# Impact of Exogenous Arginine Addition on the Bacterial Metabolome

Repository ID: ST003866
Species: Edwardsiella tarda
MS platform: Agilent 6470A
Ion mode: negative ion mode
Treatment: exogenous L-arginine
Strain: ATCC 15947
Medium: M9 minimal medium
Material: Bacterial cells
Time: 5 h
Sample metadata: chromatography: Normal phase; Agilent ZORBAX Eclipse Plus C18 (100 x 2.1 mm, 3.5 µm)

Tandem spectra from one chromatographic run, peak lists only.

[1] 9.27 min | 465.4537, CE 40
268.237 999
267.233 325
78.958 170
196.037 88
140.011 51

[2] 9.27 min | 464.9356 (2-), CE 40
267.233 999
78.958 128
268.236 122
196.037 98
140.011 51

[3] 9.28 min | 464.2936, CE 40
267.233 999
78.958 101
196.037 89
140.011 40

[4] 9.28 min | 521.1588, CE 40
521.161 999
196.894 530
78.958 486
193.907 321
178.883 299
112.984 210
179.891 191
99.925 133
180.899 125
116.927 110
194.915 107
115.919 93
267.234 90
110.984 78
210.910 72
253.217 72
248.960 69
152.994 56
164.994 51
252.920 42
57.906 40
249.932 40

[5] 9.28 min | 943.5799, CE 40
267.233 999
464.278 579
478.294 397
78.958 171
218.051 93
196.038 53
268.237 47
218.078 45
140.011 31

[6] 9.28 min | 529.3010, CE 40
267.233 999
529.304 584
78.958 290
152.994 196
218.037 110
218.075 71
261.064 36

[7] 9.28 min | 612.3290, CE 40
267.233 999
464.278 404
78.958 83
152.995 38
268.236 35
612.331 33

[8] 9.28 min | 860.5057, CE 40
267.233 999
464.278 777
227.201 383
395.224 210
78.958 184
697.641 92
196.037 86
464.355 50
204.907 46
140.012 45
390.730 42
506.922 41
151.880 40
465.281 40
222.905 39

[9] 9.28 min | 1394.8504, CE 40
464.278 999
267.233 971
196.037 76
465.280 51
140.011 37
268.236 32

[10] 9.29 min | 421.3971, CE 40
253.218 999
254.220 81

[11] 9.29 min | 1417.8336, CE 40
267.233 999
952.549 367
464.277 354
268.237 289
951.547 173
465.282 170
196.037 70
140.010 49
953.555 35
464.344 30

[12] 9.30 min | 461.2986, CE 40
194.082 999
267.233 899
78.958 615
96.968 541
175.967 297
235.773 261
295.061 254
196.922 239

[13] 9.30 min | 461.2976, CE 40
217.755 999
194.082 470
78.958 382
96.968 316
267.233 255
380.372 184
357.657 146

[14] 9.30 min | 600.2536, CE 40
267.233 999
464.278 653
532.264 152
78.958 147
196.037 129
268.237 45
112.984 44
140.010 31

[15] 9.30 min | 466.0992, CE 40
268.237 999
267.233 458
269.239 338
78.958 161
196.037 95
140.011 51
197.041 35

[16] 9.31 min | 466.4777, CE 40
269.239 999
268.236 606
267.233 549
78.958 238
196.037 93
140.011 64
198.042 62
197.041 44
80.962 42
270.243 34

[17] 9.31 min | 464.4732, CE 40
267.233 999
78.958 144
196.037 87
140.011 48
268.236 40

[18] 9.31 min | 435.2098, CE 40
435.210 999
167.087 174
419.178 114
267.233 110
205.159 75
78.958 27
229.042 21
405.164 10
420.189 10
167.010 7
110.984 7

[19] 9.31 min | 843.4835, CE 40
253.217 999
421.236 464
224.816 41
78.958 40
831.724 38
157.176 34
303.105 32
471.004 32
349.061 31

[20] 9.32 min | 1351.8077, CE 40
464.278 999
267.233 903
253.218 207
421.236 161
196.039 92
223.791 80
870.282 57
314.382 56
900.798 55
694.450 54
925.661 53
541.341 52
1134.315 51
159.009 45
149.929 45
503.665 44
119.070 43

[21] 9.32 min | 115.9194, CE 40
115.920 999
99.925 327
100.925 13

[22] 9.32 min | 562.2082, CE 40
152.995 999
78.958 643
253.217 361
450.263 147
267.233 120
194.900 75
113.925 62
96.968 59
176.889 55
97.930 50
526.191 48
177.897 45
407.220 40
245.053 38
233.924 36
351.329 36
364.979 35
112.953 32
87.075 30

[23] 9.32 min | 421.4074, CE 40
253.217 999
254.220 59
78.958 35

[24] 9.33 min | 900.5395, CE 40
478.294 999
267.233 939
253.217 927
421.236 504
78.958 307
281.249 248
223.743 177
565.964 95
296.066 92
464.873 86
228.859 83
289.001 82

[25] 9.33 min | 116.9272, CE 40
116.928 999
99.925 176
100.925 37

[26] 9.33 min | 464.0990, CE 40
267.233 999
78.958 141
196.037 84
140.011 45

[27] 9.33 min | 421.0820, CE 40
253.217 999
78.958 30

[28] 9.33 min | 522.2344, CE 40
152.995 999
78.958 589
421.236 393
267.233 161
464.278 51
96.968 40

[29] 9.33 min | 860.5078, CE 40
267.233 999
464.279 964
227.201 528
78.958 246
395.222 233
694.703 134
196.037 123
152.995 94
466.989 86
452.276 85
69.971 77
73.909 72

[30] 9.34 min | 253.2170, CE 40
253.217 999
221.166 6
